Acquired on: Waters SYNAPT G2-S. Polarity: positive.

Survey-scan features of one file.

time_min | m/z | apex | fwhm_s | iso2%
5.95 | 1039.566 | 1.0e5 | 9 | -
5.95 | 1169.199 | 9.2e4 | 10 | -
5.95 | 1039.737 | 6.3e4 | 11 | -
5.95 | 1101.952 | 3.9e4 | 9 | -
5.95 | 986.012 | 3.5e4 | 9 | -
5.95 | 936.613 | 2.8e4 | 9 | -
5.95 | 935.761 | 2.3e4 | 9 | -
5.95 | 935.813 | 1.7e4 | 8 | -
5.96 | 1100.541 | 1.9e5 | 8 | -
5.96 | 1040.239 | 1.7e5 | 11 | -
5.96 | 1101.659 | 1.7e5 | 8 | -
5.96 | 1101.778 | 1.6e5 | 7 | -
5.96 | 1040.345 | 1.5e5 | 10 | -
5.96 | 1169.386 | 1.4e5 | 8 | -
5.96 | 1040.400 | 1.3e5 | 11 | -
5.96 | 1101.602 | 1.3e5 | 12 | -
5.96 | 1040.625 | 1.3e5 | 5 | -
5.96 | 1170.515 | 1.2e5 | 7 | -
5.96 | 1170.203 | 1.2e5 | 12 | -
5.96 | 1100.310 | 1.1e5 | 8 | -
5.96 | 1101.716 | 1.0e5 | 10 | -
5.96 | 1170.139 | 1.0e5 | 10 | -
5.96 | 1040.681 | 9.9e4 | 7 | -
5.96 | 1039.285 | 9.6e4 | 5 | -
5.96 | 1169.450 | 9.6e4 | 9 | -
5.96 | 1100.481 | 9.3e4 | 10 | -
5.96 | 984.802 | 8.2e4 | 12 | -
5.96 | 985.593 | 8.2e4 | 10 | -
5.96 | 1101.837 | 8.1e4 | 12 | -
5.96 | 985.644 | 8.0e4 | 10 | -
5.96 | 984.748 | 7.9e4 | 9 | -
5.96 | 1169.012 | 7.7e4 | 10 | -
5.96 | 984.907 | 7.1e4 | 9 | -
5.96 | 1098.070 | 6.3e4 | 5 | -
5.96 | 985.856 | 6.1e4 | 9 | -
5.96 | 1170.896 | 5.6e4 | 6 | -
5.96 | 1102.012 | 5.6e4 | 7 | -
5.96 | 1040.793 | 5.0e4 | 7 | -
5.96 | 936.513 | 4.9e4 | 9 | -
5.96 | 1098.788 | 4.8e4 | 9 | -
5.96 | 1170.826 | 4.1e4 | 11 | -
5.96 | 1169.762 | 3.6e4 | 10 | -
5.96 | 986.122 | 3.5e4 | 7 | -
5.96 | 935.561 | 3.5e4 | 10 | -
5.96 | 1107.256 | 3.3e4 | 4 | -
5.96 | 1099.472 | 3.2e4 | 6 | -
5.96 | 1102.136 | 3.2e4 | 8 | -
5.96 | 1168.265 | 3.2e4 | 7 | -
5.96 | 1175.510 | 3.1e4 | 6 | -
5.96 | 1099.536 | 2.6e4 | 10 | -
5.96 | 1045.743 | 2.5e4 | 6 | -
5.96 | 1166.887 | 2.5e4 | 9 | -
5.96 | 1176.634 | 2.5e4 | 5 | -
5.96 | 1098.245 | 2.4e4 | 5 | -
5.96 | 1099.657 | 2.3e4 | 7 | -
5.96 | 1038.683 | 2.2e4 | 10 | -
5.96 | 1171.072 | 2.1e4 | 8 | -
5.96 | 1168.349 | 2.0e4 | 5 | -
5.96 | 1168.081 | 1.8e4 | 9 | -
5.96 | 1111.257 | 1.6e4 | 9 | -
5.96 | 986.281 | 1.5e4 | 8 | -
5.98 | 1166.555 | 8.4e4 | 5 | -
5.98 | 1166.629 | 8.3e4 | 3 | -
5.98 | 1169.076 | 7.9e4 | 11 | -
5.98 | 1170.773 | 7.8e4 | 6 | -
5.98 | 936.564 | 5.3e4 | 9 | -
5.98 | 985.169 | 4.2e4 | 11 | -
5.98 | 1166.768 | 4.2e4 | 5 | -
5.98 | 936.214 | 4.1e4 | 10 | -
5.98 | 1098.191 | 3.9e4 | 7 | -
5.98 | 1045.789 | 3.5e4 | 8 | -
5.98 | 1168.833 | 3.3e4 | 8 | -
5.98 | 984.434 | 2.7e4 | 5 | -
5.98 | 1165.912 | 2.7e4 | 8 | -
5.98 | 1102.306 | 2.7e4 | 6 | -
5.98 | 1038.838 | 2.4e4 | 5 | -
5.98 | 935.411 | 2.4e4 | 10 | -
5.98 | 1177.571 | 2.3e4 | 4 | -
5.98 | 936.811 | 2.3e4 | 8 | -
5.98 | 1045.963 | 2.2e4 | 5 | -
5.98 | 890.960 | 1.8e4 | 5 | -
6.02 | 1112.374 | 7.5e4 | 6 | -
6.02 | 1181.710 | 6.5e4 | 6 | -
6.02 | 1050.577 | 4.8e4 | 3 | -
6.02 | 1181.894 | 4.6e4 | 8 | -
6.02 | 1050.632 | 2.6e4 | 3 | -
6.02 | 1107.663 | 2.1e4 | 8 | -
6.03 | 1181.637 | 7.8e4 | 7 | -
6.03 | 1112.187 | 5.1e4 | 10 | -
6.03 | 1050.683 | 5.1e4 | 9 | -
6.03 | 1169.742 | 3.5e4 | 4 | -
6.03 | 1181.455 | 2.6e4 | 7 | -
6.03 | 1107.952 | 1.7e4 | 12 | -
6.03 | 1050.797 | 1.2e4 | 8 | -
6.05 | 1112.434 | 6.4e4 | 8 | -
6.05 | 1112.131 | 5.6e4 | 8 | -
6.05 | 1181.197 | 2.4e4 | 8 | -
6.05 | 1168.575 | 2.3e4 | 5 | -
6.05 | 1180.391 | 2.2e4 | 6 | -
6.05 | 1050.518 | 1.1e4 | 9 | -
